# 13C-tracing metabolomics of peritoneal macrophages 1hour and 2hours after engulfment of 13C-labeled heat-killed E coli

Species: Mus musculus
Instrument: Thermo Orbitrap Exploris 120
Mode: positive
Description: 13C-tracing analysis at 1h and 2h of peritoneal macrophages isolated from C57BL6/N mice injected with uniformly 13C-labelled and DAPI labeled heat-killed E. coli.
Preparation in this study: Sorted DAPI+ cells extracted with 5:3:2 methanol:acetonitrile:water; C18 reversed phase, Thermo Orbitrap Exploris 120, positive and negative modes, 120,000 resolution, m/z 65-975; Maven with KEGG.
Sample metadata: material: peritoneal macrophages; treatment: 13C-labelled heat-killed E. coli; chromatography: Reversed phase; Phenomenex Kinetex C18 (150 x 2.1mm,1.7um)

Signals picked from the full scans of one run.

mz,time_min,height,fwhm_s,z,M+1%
283.070,0.60,1.8e5,1,-,-
96.922,0.61,1.2e6,1,-,-
324.808,0.61,7.6e5,1,-,-
200.859,0.61,7.1e5,2,-,-
382.767,0.61,6.4e5,1,-,-
322.811,0.61,6.1e5,1,-,-
384.764,0.61,4.9e5,1,-,-
380.769,0.61,4.0e5,1,-,-
326.805,0.61,3.7e5,1,-,-
98.919,0.61,3.6e5,1,-,-
304.826,0.61,2.2e5,2,-,-
164.008,0.61,2.1e5,1,-,-
268.894,0.61,1.9e5,2,-,-
224.886,0.61,1.2e6,2,-,-
140.904,0.61,1.2e6,2,-,-
180.904,0.61,1.1e6,3,-,-
396.765,0.61,1.0e6,2,-,-
148.004,0.61,9.0e5,2,-,-
296.821,0.61,4.8e5,2,-,-
238.863,0.61,4.1e5,2,-,-
134.045,0.61,2.8e5,2,-,-
105.111,0.61,2.1e5,1,-,-
178.009,0.61,2.1e5,2,-,-
345.859,0.61,2.1e5,1,-,-
343.862,0.61,2.0e5,1,-,-
516.723,0.61,1.9e5,2,-,-
119.086,0.61,1.8e5,1,-,-
598.661,0.61,1.7e5,2,-,-
240.860,0.61,1.4e5,2,-,-
600.658,0.61,1.2e5,2,-,-
596.664,0.61,1.0e5,2,-,-
166.934,0.61,9.9e4,2,-,-
714.579,0.61,8.9e4,2,-,-
171.982,0.61,8.2e4,1,-,-
427.844,0.61,7.6e4,2,-,-
440.777,0.61,6.2e4,3,-,-
520.670,0.61,5.3e4,1,-,-
718.620,0.61,5.1e4,2,-,-
126.022,0.62,7.3e5,1,-,-
148.060,0.62,3.6e5,2,-,-
289.945,0.62,3.4e5,1,-,-
436.783,0.62,1.6e5,2,-,-
104.071,0.62,1.6e5,1,-,-
358.821,0.62,1.5e5,2,-,-
347.903,0.62,1.4e5,2,-,-
214.006,0.62,1.3e5,1,-,-
364.829,0.62,1.3e5,2,-,-
578.676,0.62,1.2e5,2,-,-
424.785,0.62,1.0e5,2,-,-
244.896,0.62,8.7e4,5,-,-
409.904,0.62,8.0e4,2,-,-
405.862,0.62,7.2e4,1,-,-
120.066,0.62,7.1e4,3,-,-
636.635,0.62,6.6e4,1,-,-
202.904,0.62,5.8e4,2,-,-
660.614,0.62,5.6e4,1,-,-
334.795,0.62,5.5e4,2,-,-
464.803,0.62,4.9e4,2,-,-
342.847,0.62,1.0e6,3,-,-
320.866,0.62,8.2e5,3,-,-
284.889,0.62,8.2e5,3,-,-
400.806,0.62,4.7e5,3,-,-
382.866,0.62,3.8e5,5,-,-
344.845,0.62,3.7e5,2,-,-
402.803,0.62,3.2e5,2,-,-
404.848,0.62,3.1e5,3,-,-
248.197,0.62,3.0e5,1,-,-
460.762,0.62,2.7e5,2,-,-
458.765,0.62,2.7e5,2,-,-
322.863,0.62,2.6e5,3,-,-
576.679,0.62,2.2e5,2,-,-
278.881,0.62,1.9e5,5,-,-
462.806,0.62,1.7e5,3,-,-
438.780,0.62,1.7e5,2,-,-
422.788,0.62,1.5e5,2,-,-
496.739,0.62,1.5e5,2,-,-
192.024,0.62,1.3e5,1,-,-
378.824,0.62,1.1e5,3,-,-
462.759,0.62,1.0e5,2,-,-
300.863,0.62,1.0e5,3,-,-
494.742,0.62,1.0e5,2,-,-
416.780,0.62,9.8e4,2,-,-
336.840,0.62,9.6e4,4,-,-
502.825,0.62,8.6e4,5,-,-
638.680,0.62,8.4e4,1,-,-
580.721,0.62,8.0e4,2,-,-
660.662,0.62,7.6e4,2,-,-
498.783,0.62,7.5e4,4,-,-
522.762,0.62,6.9e4,2,-,-
380.821,0.62,6.6e4,3,-,-
360.819,0.62,6.0e4,2,-,-
404.800,0.62,5.4e4,2,-,-
398.840,0.62,5.3e4,5,-,-
476.736,0.62,5.2e4,2,-,-
592.653,0.62,4.6e4,1,-,-
203.053,0.62,2.8e5,2,-,-
520.765,0.62,1.1e5,2,-,-
578.724,0.62,8.9e4,2,-,-
306.871,0.62,6.9e4,3,-,-
440.824,0.62,6.5e4,4,-,-
681.764,0.62,6.4e4,2,-,-
323.011,0.62,5.7e4,2,-,-
649.829,0.62,5.2e4,2,-,-
582.765,0.62,4.4e4,3,-,-
132.077,0.63,9.6e5,2,-,-
74.060,0.63,3.6e5,1,-,-
621.808,0.63,8.0e4,2,-,-
205.068,0.63,7.7e4,3,-,-
156.042,0.63,4.7e4,2,-,-
146.118,0.63,3.2e5,1,-,-
505.891,0.63,3.0e5,3,-,-
449.929,0.63,1.9e5,4,-,-
121.065,0.63,1.3e5,64,-,-
563.849,0.63,1.3e5,2,-,-
498.940,0.63,1.2e5,2,-,-
638.884,0.63,1.1e5,2,-,-
565.846,0.63,1.1e5,3,-,-
647.832,0.63,1.0e5,2,-,-
623.805,0.63,7.7e4,3,-,-
277.176,0.63,7.7e4,1,-,-
698.840,0.63,6.9e4,2,-,-
476.958,0.63,6.9e4,2,-,-
417.002,0.64,9.5e5,2,1,10
116.071,0.64,8.6e5,1,-,-
447.932,0.64,5.6e5,4,-,-
500.985,0.64,4.0e5,2,-,-
381.026,0.64,2.9e5,2,-,-
119.086,0.64,2.2e5,5,-,-
558.943,0.64,2.1e5,2,-,-
375.018,0.64,2.1e5,3,-,-
616.902,0.64,2.0e5,2,-,-
507.888,0.64,1.8e5,2,-,-
554.902,0.64,1.5e5,1,-,-
594.920,0.64,1.4e5,1,-,-
556.899,0.64,1.4e5,2,-,-
618.899,0.64,1.2e5,2,-,-
472.995,0.64,1.1e5,4,-,-
432.976,0.64,1.1e5,2,-,-
494.977,0.64,9.9e4,3,-,-
80.050,0.64,9.0e4,4,-,-
695.099,0.64,8.7e4,2,-,-
651.873,0.64,8.7e4,5,-,-
560.940,0.64,8.5e4,2,-,-
538.958,0.64,8.1e4,2,-,-
700.884,0.64,7.7e4,1,-,-
147.113,0.64,7.0e4,1,-,-
596.917,0.64,7.0e4,1,-,-
815.058,0.64,7.0e4,3,-,-
454.958,0.64,6.5e4,1,-,-
463.906,0.64,6.3e4,4,-,-
748.010,0.64,6.1e4,3,-,-
640.881,0.64,6.1e4,1,-,-
516.959,0.64,5.9e4,3,-,-
780.825,0.64,5.2e4,1,-,-
614.857,0.64,4.9e4,1,-,-
339.038,0.64,4.8e4,4,-,-
479.003,0.64,1.2e6,3,1,10
438.984,0.64,5.8e5,2,1,8
353.036,0.64,4.8e5,3,1,9
392.034,0.64,3.1e5,1,-,-
598.962,0.64,3.0e5,3,-,-
536.961,0.64,2.9e5,2,-,-
496.943,0.64,1.7e5,2,-,-
425.215,0.64,1.7e5,2,-,-
620.944,0.64,1.7e5,3,-,-
651.135,0.64,1.6e5,3,-,-
589.873,0.64,1.5e5,2,-,-
673.117,0.64,1.5e5,2,-,-
315.068,0.64,1.3e5,3,-,-
678.902,0.64,1.2e5,2,-,-
73.275,0.64,1.1e5,1,-,-
718.921,0.64,1.0e5,3,-,-
674.957,0.64,9.3e4,4,-,-
740.903,0.64,9.3e4,3,-,-
474.961,0.64,9.3e4,2,-,-
534.917,0.64,8.3e4,2,-,-
762.885,0.64,6.2e4,3,-,-
484.059,0.64,5.8e4,1,-,-
462.077,0.64,5.6e4,3,-,-
614.936,0.64,4.5e4,2,-,-
524.807,0.64,4.5e4,4,-,-
435.039,0.65,8.4e5,4,1,11
370.052,0.65,7.8e5,1,-,-
230.096,0.65,6.5e5,1,-,-
554.998,0.65,3.6e5,4,1,13
531.914,0.65,3.4e5,4,1,30
576.980,0.65,3.3e5,4,-,-
252.078,0.65,2.3e5,1,-,-
87.081,0.65,1.7e5,3,-,-
704.046,0.65,1.6e5,4,-,-
629.891,0.65,1.3e5,4,-,-
186.131,0.65,1.0e5,3,-,-
696.939,0.65,9.7e4,4,-,-
114.074,0.65,8.6e4,3,-,-
749.111,0.65,7.8e4,2,-,-
824.005,0.65,7.3e4,3,-,-
449.993,0.65,6.3e4,1,-,-
78.770,0.65,5.8e4,4,-,-
793.076,0.65,5.5e4,4,-,-
845.987,0.65,5.2e4,3,-,-
